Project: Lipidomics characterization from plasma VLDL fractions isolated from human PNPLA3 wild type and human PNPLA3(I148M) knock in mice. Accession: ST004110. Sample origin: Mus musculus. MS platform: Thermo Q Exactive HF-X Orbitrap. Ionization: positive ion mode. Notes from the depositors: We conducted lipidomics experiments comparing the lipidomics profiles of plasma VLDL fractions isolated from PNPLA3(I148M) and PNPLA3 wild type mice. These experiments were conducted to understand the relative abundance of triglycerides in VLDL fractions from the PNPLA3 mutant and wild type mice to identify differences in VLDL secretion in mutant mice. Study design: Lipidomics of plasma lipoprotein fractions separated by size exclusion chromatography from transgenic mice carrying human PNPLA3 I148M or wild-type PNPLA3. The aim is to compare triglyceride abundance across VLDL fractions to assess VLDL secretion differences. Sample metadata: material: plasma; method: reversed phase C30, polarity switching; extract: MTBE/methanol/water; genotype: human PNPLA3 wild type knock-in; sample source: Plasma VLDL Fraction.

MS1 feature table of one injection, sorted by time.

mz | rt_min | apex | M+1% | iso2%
381.189 | 1.16 | 1.4e5 | - | -
252.180 | 1.18 | 6.2e5 | - | -
235.154 | 1.18 | 5.9e5 | - | -
251.125 | 1.18 | 2.7e5 | - | -
230.175 | 1.18 | 2.6e5 | - | -
260.201 | 1.18 | 2.5e5 | - | -
307.151 | 1.18 | 2.5e5 | - | -
293.173 | 1.18 | 2.1e5 | - | -
321.166 | 1.18 | 2.0e5 | - | -
225.149 | 1.18 | 2.0e5 | - | -
337.162 | 1.18 | 2.0e5 | - | -
337.197 | 1.18 | 2.0e5 | - | -
309.131 | 1.18 | 1.9e5 | - | -
279.158 | 1.18 | 1.7e5 | - | -
350.181 | 1.18 | 1.7e5 | - | -
353.194 | 1.18 | 1.5e5 | - | -
238.201 | 1.18 | 1.5e5 | - | -
307.188 | 1.18 | 1.4e5 | - | -
326.253 | 1.18 | 1.4e5 | - | -
344.237 | 1.18 | 1.4e5 | - | -
335.183 | 1.18 | 1.3e5 | - | -
242.175 | 1.18 | 1.3e5 | - | -
309.167 | 1.19 | 6.2e5 | - | -
293.196 | 1.19 | 6.1e5 | - | -
203.091 | 1.19 | 4.6e5 | - | -
536.243 | 1.19 | 3.5e5 | 40 | -
216.196 | 1.19 | 3.4e5 | - | -
302.196 | 1.19 | 2.4e5 | - | -
340.136 | 1.19 | 2.3e5 | - | -
368.264 | 1.19 | 2.0e5 | - | -
349.200 | 1.19 | 1.9e5 | - | -
336.202 | 1.19 | 1.8e5 | - | -
284.186 | 1.19 | 1.6e5 | - | -
575.231 | 1.19 | 1.6e5 | - | -
311.183 | 1.19 | 1.6e5 | - | -
212.164 | 1.19 | 1.6e5 | - | -
363.178 | 1.19 | 1.5e5 | - | -
327.141 | 1.19 | 1.5e5 | - | -
339.178 | 1.19 | 1.5e5 | - | -
253.141 | 1.19 | 1.5e5 | - | -
